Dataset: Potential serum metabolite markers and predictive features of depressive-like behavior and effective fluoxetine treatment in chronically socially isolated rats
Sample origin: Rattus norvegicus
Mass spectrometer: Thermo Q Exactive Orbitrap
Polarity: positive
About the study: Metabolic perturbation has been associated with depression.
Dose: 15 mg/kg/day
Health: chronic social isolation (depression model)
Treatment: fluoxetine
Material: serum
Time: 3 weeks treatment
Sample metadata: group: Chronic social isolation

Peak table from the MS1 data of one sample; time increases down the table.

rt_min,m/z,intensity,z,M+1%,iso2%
8.02,204.1224,4.7e4,-,-,-
8.08,146.1172,1.5e6,-,-,-
8.08,104.1068,1.5e6,-,-,-
8.08,573.3020,6.6e5,-,-,-
8.08,452.2762,6.3e5,1,24,-
8.08,101.0708,3.5e5,-,-,-
8.08,328.2110,3.2e5,-,-,-
8.08,110.0599,2.6e5,-,-,-
8.08,85.0759,2.0e5,-,-,-
8.08,218.1012,1.3e5,-,-,-
8.08,139.0864,7.8e4,-,-,-
8.08,239.1485,6.8e4,-,-,-
8.08,141.9581,6.8e4,-,-,-
8.08,171.1377,5.8e4,-,-,-
8.08,153.0106,3.4e4,-,-,-
8.13,182.9848,1.4e6,1,5,10
8.13,174.1259,5.0e5,-,-,-
8.13,138.9951,4.2e5,-,-,-
8.13,155.1176,3.2e5,-,-,-
8.13,224.0113,2.6e5,-,-,-
8.13,197.0006,2.5e5,-,-,-
8.13,104.0704,1.9e5,-,-,-
8.13,139.9876,1.8e5,-,-,-
8.13,84.0661,1.7e5,-,-,-
8.13,130.5331,1.5e5,-,-,-
8.13,196.0165,1.4e5,-,-,-
8.13,181.0141,1.3e5,-,-,-
8.13,180.9894,9.7e4,-,-,-
8.13,124.0998,7.6e4,-,-,-
8.13,169.9770,5.1e4,-,-,-
8.19,546.2816,1.0e6,-,-,-
8.19,132.0554,8.7e4,-,-,-
8.25,766.5728,1.5e6,-,-,-
8.25,83.0577,1.1e6,-,-,-
8.25,848.5737,3.0e5,-,-,-
8.25,83.0552,2.3e5,-,-,-
8.30,780.5522,1.4e6,1,52,-
8.30,768.5518,1.4e6,-,-,-
8.30,850.5927,1.1e6,-,-,-
8.30,796.6182,1.1e6,1,45,-
8.30,852.6072,6.9e5,-,-,-
8.30,83.0393,1.2e5,-,-,-
8.30,83.0510,1.1e5,-,-,-
8.36,800.6143,1.2e6,-,-,-
8.36,184.0728,3.5e5,-,-,-
8.36,816.6416,3.5e5,-,-,-
8.36,60.0807,2.5e5,-,-,-
8.42,730.5368,1.5e6,-,-,-
8.42,746.5655,1.5e6,1,43,-
8.42,124.0850,1.4e6,-,-,-
8.42,246.1231,1.2e6,-,-,-
8.42,84.2826,1.1e6,-,-,-
8.42,718.5728,5.4e5,-,-,-
8.42,776.6080,1.7e5,-,-,-
8.42,109.5214,1.5e5,-,-,-
8.42,82.0416,6.4e4,-,-,-
8.47,720.5518,1.2e6,-,-,-
8.47,748.5819,8.1e5,-,-,-
8.47,744.5878,6.4e5,1,57,-
8.47,772.5458,4.5e5,-,-,-
8.47,866.5874,3.0e5,-,-,-
8.47,748.6135,2.8e5,-,-,-
8.47,83.0684,2.3e5,-,-,-
8.47,83.0805,1.4e5,-,-,-
8.47,81.0457,1.3e5,-,-,-
8.53,842.5875,1.4e6,1,52,15
8.53,720.5877,1.4e6,-,-,-
8.53,840.5711,9.1e5,1,55,-
8.53,838.5567,8.1e5,1,53,-
8.53,143.1176,6.6e5,-,-,-
8.53,796.5443,5.2e5,1,42,-
8.53,84.0662,1.6e5,-,-,-
8.53,868.6009,1.5e5,-,-,-
8.58,856.5658,1.4e6,1,48,-
8.58,133.0986,1.3e6,-,-,-
8.58,144.1017,1.2e6,-,-,-
8.58,205.1203,9.1e5,-,-,-
8.58,790.5560,7.1e5,-,-,-
8.58,854.5513,6.9e5,1,51,-
8.58,148.1328,6.1e5,-,-,-
8.58,407.2371,4.9e5,-,-,-
8.58,145.0490,3.6e5,-,-,-
8.58,882.5816,3.4e5,-,-,-
8.58,818.5864,3.0e5,-,-,-
8.58,884.5942,1.7e5,-,-,-
8.58,179.0619,1.4e5,-,-,-
8.63,114.0710,1.4e6,-,-,-
8.63,874.5770,8.5e5,1,37,-
8.63,87.0933,4.6e5,-,-,-
8.63,872.5599,2.4e5,-,-,-
8.63,870.5441,2.3e5,1,87,-
8.63,110.5215,1.6e5,-,-,-
8.63,131.5333,1.4e5,-,-,-
8.63,89.5065,9.1e4,-,-,-
8.69,70.0651,2.2e5,-,-,-
8.69,111.0200,1.3e5,-,-,-
8.74,207.0565,4.3e5,-,-,-
8.74,125.0149,4.1e5,-,-,-
8.74,846.5455,3.8e5,1,46,-
8.74,69.0447,3.6e5,-,-,-
8.74,140.0702,3.6e5,-,-,-
8.74,220.0880,1.8e5,-,-,-
8.74,168.0385,1.7e5,-,-,-
8.74,124.0391,1.6e5,-,-,-
8.74,122.0268,1.6e5,-,-,-
8.74,209.0539,1.3e5,-,-,-
8.74,61.0285,1.1e5,-,-,-
8.80,160.1329,5.5e5,-,-,-
8.80,674.4366,3.5e5,-,-,-
8.80,91.1067,2.5e5,-,-,-
8.80,839.6952,1.9e5,-,-,-
8.80,79.0415,1.1e5,-,-,-
8.85,783.6352,1.5e6,-,-,-
8.85,173.1281,1.1e6,-,-,-
8.85,90.4079,9.4e5,-,-,-
8.85,757.6193,8.6e5,-,-,-
8.85,82.0650,7.9e5,-,-,-
8.85,80.0494,6.2e5,-,-,-
8.85,827.6968,4.1e5,-,-,-
8.85,829.7123,3.0e5,-,-,-
8.85,141.1231,2.7e5,-,-,-
8.85,841.7131,2.0e5,-,-,-
8.85,130.5331,1.7e5,-,-,-
8.91,759.6349,9.3e5,-,-,-
8.91,154.9898,4.2e5,-,-,-
8.91,166.0414,4.0e5,-,-,-
8.91,200.1276,2.9e5,-,-,-
8.91,650.4376,2.1e5,-,-,-
8.91,162.0759,1.2e5,-,-,-
8.96,717.5881,1.1e6,-,-,-
8.96,83.0402,1.3e5,-,-,-
9.01,130.0856,1.3e6,-,-,-
9.01,255.1334,6.6e5,-,-,-
9.01,88.0755,1.9e5,-,-,-
9.01,182.0480,1.1e5,-,-,-
9.07,124.9995,3.2e5,-,-,-
9.13,536.3711,1.0e6,-,-,-
9.13,131.0909,7.1e5,-,-,-
9.13,223.1074,4.3e5,-,-,-
9.13,140.0105,2.7e5,-,-,-
9.13,134.1174,1.6e5,-,-,-
9.18,60.4801,3.2e5,-,-,-
9.18,543.3255,2.3e5,-,-,-
9.18,130.3338,2.0e5,-,-,-
9.18,166.0610,1.3e5,-,-,-
9.24,124.0832,1.4e6,-,-,-
9.24,508.3390,1.1e6,1,37,-
9.24,154.0972,9.1e5,-,-,-
9.24,155.0685,6.3e5,-,-,-
9.24,102.0548,6.1e5,-,-,-
9.24,158.0677,5.7e5,-,-,-
9.24,151.0576,4.9e5,-,-,-
9.24,109.0631,4.8e5,-,-,-
9.24,124.3340,3.9e5,-,-,-
9.24,103.0864,3.1e5,-,-,-
9.24,83.0685,1.7e5,-,-,-
9.24,60.0806,8.7e4,-,-,-
9.29,518.3226,1.4e6,1,31,-
9.29,496.2907,7.8e5,-,-,-
9.29,538.4207,4.3e5,-,-,-
9.29,71.0710,2.0e5,-,-,-
9.34,84.0572,1.1e6,-,-,-
9.34,86.0962,8.1e5,-,-,-
9.34,90.0912,6.9e5,-,-,-
9.34,87.0439,4.4e5,-,-,-
9.34,584.3333,4.4e5,-,-,-
9.34,64.0159,3.4e5,-,-,-
9.34,817.7030,1.7e5,-,-,-
9.40,61.0398,1.3e6,-,-,-
9.40,380.2549,9.5e5,1,19,-
9.40,195.1234,7.2e5,-,-,-
9.40,189.1230,4.1e5,-,-,-
9.40,382.2708,3.1e5,-,-,-
9.40,538.3491,2.7e5,-,-,-
9.40,540.3650,2.7e5,-,-,-
9.40,202.1181,2.7e5,-,-,-
9.40,88.0755,2.6e5,-,-,-
9.40,86.0598,2.5e5,-,-,-
9.40,516.1163,2.1e5,-,-,-
9.40,246.1331,2.0e5,-,-,-
9.40,127.0725,2.0e5,-,-,-
9.40,168.1016,1.3e5,-,-,-
9.40,70.0650,1.2e5,-,-,-
9.40,264.2679,1.2e5,-,-,-
9.40,141.1021,1.2e5,-,-,-
9.40,811.6647,9.1e4,-,-,-
9.40,222.1136,7.8e4,-,-,-
9.40,117.1020,7.3e4,-,-,-
9.40,250.1280,5.9e4,-,-,-
9.45,512.3336,1.2e6,-,-,-
9.45,266.0741,8.5e5,-,-,-
9.45,468.3432,6.0e5,-,-,-
9.45,129.1020,5.4e5,-,-,-
9.45,102.0911,3.8e5,-,-,-
9.45,459.2871,2.1e5,-,-,-
9.45,279.1330,1.6e5,-,-,-
9.45,378.2389,1.1e5,-,-,-
9.45,184.9327,8.9e4,-,-,-
9.45,82.0416,5.9e4,-,-,-
9.45,92.1100,5.4e4,-,-,-
9.45,284.3305,4.6e4,-,-,-
9.45,174.1120,4.6e4,-,-,-
9.51,180.0862,1.4e6,-,-,-
9.51,168.0651,1.1e6,-,-,-
9.51,357.1057,4.3e5,-,-,-
9.51,359.1027,4.2e5,-,-,-
9.51,85.0282,3.9e5,-,-,-
9.51,162.1121,2.7e5,-,-,-
9.51,127.0387,2.7e5,-,-,-
9.51,221.0915,2.6e5,-,-,-
9.51,144.0652,2.4e5,-,-,-
9.51,162.0758,1.5e5,-,-,-
9.51,97.0283,1.5e5,-,-,-
9.51,310.1275,1.4e5,-,-,-
9.51,163.0597,1.2e5,-,-,-
9.51,130.0649,9.5e4,-,-,-
9.51,510.3179,9.3e4,-,-,-
9.51,82.0525,6.2e4,-,-,-
9.56,88.0504,4.6e5,-,-,-
9.56,142.0859,3.8e5,-,-,-
9.56,74.0599,3.5e5,-,-,-
9.56,328.1379,2.9e5,-,-,-
9.56,204.0861,1.2e5,-,-,-
9.56,120.0653,1.1e5,-,-,-
9.62,96.0805,1.5e6,-,-,-
9.62,74.0235,1.3e6,-,-,-
9.62,443.2598,1.1e6,-,-,-
9.62,213.9823,4.4e5,-,-,-
9.62,552.3279,2.9e5,-,-,-
9.62,203.0521,2.9e5,-,-,-
9.62,600.3284,2.2e5,-,-,-
9.62,174.9530,1.4e5,-,-,-
9.62,258.1328,1.0e5,-,-,-
9.62,85.0839,1.0e5,-,-,-
9.62,829.7120,8.4e4,-,-,-
9.62,129.1042,6.1e4,-,-,-
9.67,298.1485,1.4e6,-,-,-
9.67,815.6975,1.3e6,1,46,-
9.67,123.0963,1.1e6,-,-,-
9.67,80.0493,8.7e5,-,-,-
9.67,592.3225,8.4e5,1,36,-
9.67,64.0158,8.0e5,-,-,-
9.67,249.0079,7.9e5,-,-,-
9.67,114.0660,7.7e5,-,-,-
9.67,277.0884,7.5e5,-,-,-
9.67,576.3279,7.3e5,-,-,-
9.67,758.5667,6.4e5,1,60,-
9.67,786.5984,4.6e5,1,43,-
9.67,810.5979,4.3e5,1,52,-
9.67,160.0964,3.7e5,-,-,-
9.67,782.5659,2.3e5,1,57,-
9.67,111.0551,2.0e5,-,-,-
9.67,146.0808,1.8e5,-,-,-
9.67,215.9793,1.6e5,-,-,-
9.67,784.5800,1.6e5,-,-,-
9.67,290.1225,1.5e5,-,-,-
9.67,814.6847,1.5e5,-,-,-
9.67,217.1540,1.4e5,-,-,-
9.67,808.5800,1.2e5,-,-,-
9.67,230.1380,1.1e5,-,-,-
9.67,244.1173,1.0e5,-,-,-
9.67,96.0441,4.8e4,-,-,-
9.72,61.0397,1.2e6,-,-,-
9.72,167.0811,8.4e5,-,-,-
9.72,114.0912,2.2e5,-,-,-
9.72,190.1068,2.0e5,-,-,-
9.72,66.0338,1.8e5,-,-,-
9.72,260.1595,1.7e5,-,-,-
9.72,126.0659,1.4e5,-,-,-
9.72,126.0339,6.8e4,-,-,-
9.78,98.0956,6.4e5,-,-,-
9.78,140.1067,4.0e5,-,-,-
9.78,181.0372,4.0e5,-,-,-
9.78,88.0633,2.9e5,-,-,-
9.78,287.0433,2.6e5,-,-,-
9.78,219.1331,1.9e5,-,-,-
9.78,527.0467,8.4e4,-,-,-
9.78,105.0443,6.9e4,-,-,-
9.83,158.1260,1.2e6,-,-,-
9.83,158.1281,6.3e5,-,-,-
9.83,158.1299,5.6e5,-,-,-
9.89,122.0267,3.0e5,-,-,-
9.89,194.1172,1.4e5,-,-,-
9.89,83.0687,1.1e5,-,-,-
9.94,182.9847,1.5e6,-,-,-
9.94,61.0398,1.4e6,-,-,-
9.94,84.0572,8.8e5,-,-,-
9.94,74.0963,7.8e5,-,-,-
9.94,141.0657,2.6e5,-,-,-
9.94,245.1490,2.3e5,-,-,-
9.94,297.1436,2.1e5,-,-,-
9.94,102.1275,1.9e5,-,-,-
9.99,275.1957,1.5e6,-,-,-
9.99,283.1617,1.3e6,-,-,-
9.99,82.0479,3.6e5,-,-,-
9.99,71.0725,8.5e4,-,-,-
10.05,91.0541,1.3e6,-,-,-
10.05,118.0996,1.2e6,-,-,-
10.05,191.1046,1.1e6,-,-,-
10.05,156.0739,9.8e5,-,-,-
10.05,160.0752,7.8e5,-,-,-
10.05,118.0584,4.7e5,-,-,-
10.05,295.1278,4.0e5,-,-,-
10.10,248.1596,1.9e5,-,-,-
10.15,110.0200,1.4e6,-,-,-
10.15,180.0861,8.6e5,-,-,-
10.15,154.9897,7.3e5,-,-,-
10.15,138.9950,4.3e5,-,-,-
10.15,67.0417,4.2e5,-,-,-
10.15,128.0702,2.5e5,-,-,-
10.21,203.1497,1.5e6,-,-,-
10.21,104.0700,1.2e6,-,-,-
10.21,174.1121,4.9e5,-,-,-
10.21,166.0848,1.8e5,-,-,-
10.21,312.1101,1.4e5,-,-,-
10.21,61.0285,8.8e4,-,-,-
10.26,121.0806,1.2e6,-,-,-
10.26,138.0514,7.9e5,-,-,-
10.26,68.0495,2.5e5,-,-,-
10.26,121.0870,2.0e5,-,-,-
10.26,80.0494,1.4e5,-,-,-
10.26,545.3417,1.3e5,-,-,-
10.26,83.0801,7.6e4,-,-,-
10.31,124.0390,5.5e5,-,-,-
10.31,158.0807,2.8e5,-,-,-
10.31,120.0652,2.3e5,-,-,-
10.31,758.5671,2.0e5,-,-,-
10.31,161.0918,1.8e5,-,-,-
10.31,83.0523,1.3e5,-,-,-
10.31,810.5968,1.1e5,-,-,-
10.37,456.1851,8.9e5,1,22,-
10.37,148.0965,3.2e5,-,-,-
10.37,76.0756,1.7e5,-,-,-
10.37,521.3419,1.4e5,-,-,-
10.37,128.1068,9.2e4,-,-,-
10.37,153.0655,5.7e4,-,-,-
10.37,97.0758,5.2e4,-,-,-
10.42,245.1489,1.4e6,1,11,-
10.42,88.0755,1.0e6,-,-,-
10.42,123.0550,6.8e5,-,-,-
10.42,79.0290,3.8e5,-,-,-
10.42,141.0656,3.0e5,-,-,-
10.42,88.0391,2.8e5,-,-,-
10.42,94.0524,2.6e5,-,-,-
10.42,230.1492,2.4e5,-,-,-
10.42,210.1331,2.1e5,-,-,-
10.42,105.1101,1.1e5,-,-,-
10.42,786.5973,9.4e4,-,-,-
10.42,132.0554,8.3e4,-,-,-
10.42,213.1230,6.0e4,-,-,-
10.42,112.0754,5.8e4,-,-,-
10.42,234.1330,5.3e4,-,-,-
10.42,239.1482,5.0e4,-,-,-
10.42,126.0912,4.8e4,-,-,-
10.42,199.1799,4.6e4,-,-,-
10.42,232.1174,4.4e4,-,-,-
10.42,144.0807,4.1e4,-,-,-
10.42,146.0597,4.1e4,-,-,-
10.42,126.0547,3.2e4,-,-,-
10.48,140.0679,1.3e6,-,-,-
10.48,134.0808,1.1e6,-,-,-
10.48,64.0158,8.3e5,-,-,-
10.48,105.0421,6.4e5,1,5,-
10.48,86.0598,5.2e5,-,-,-
10.48,62.0598,2.5e5,-,-,-
10.48,171.1488,2.4e5,-,-,-
10.48,195.1224,1.7e5,-,-,-
10.48,216.1224,1.3e5,-,-,-
10.48,173.0781,1.1e5,-,-,-
10.48,151.0961,1.1e5,-,-,-
10.48,302.1200,8.7e4,-,-,-
10.48,88.1118,8.3e4,-,-,-
10.48,88.0504,6.2e4,-,-,-
10.48,256.2991,5.6e4,-,-,-
10.48,518.3200,5.5e4,-,-,-
10.48,152.0702,5.4e4,-,-,-
10.48,122.0962,5.0e4,-,-,-
10.48,168.1226,5.0e4,-,-,-
10.48,107.0601,4.6e4,-,-,-
10.48,171.1376,4.3e4,-,-,-
10.48,83.0717,3.7e4,-,-,-
10.48,93.0446,3.6e4,-,-,-
10.48,85.0395,3.3e4,-,-,-
10.48,171.1125,3.1e4,-,-,-
10.48,115.0693,3.0e4,-,-,-
10.48,223.1063,2.9e4,-,-,-
10.54,127.1227,5.4e5,-,-,-
10.54,280.1382,4.8e5,1,11,-
10.54,146.1172,4.2e5,-,-,-
10.54,194.1171,4.0e5,-,-,-
10.54,125.0149,3.8e5,-,-,-
10.54,231.1446,2.6e5,-,-,-
10.54,196.0964,1.9e5,-,-,-
10.54,212.0946,1.3e5,-,-,-
10.54,157.1081,1.2e5,-,-,-
10.54,215.1386,1.0e5,-,-,-
10.54,304.1494,7.8e4,-,-,-
10.54,175.1072,6.9e4,-,-,-
10.54,96.0442,5.5e4,-,-,-
10.54,129.1019,5.3e4,-,-,-
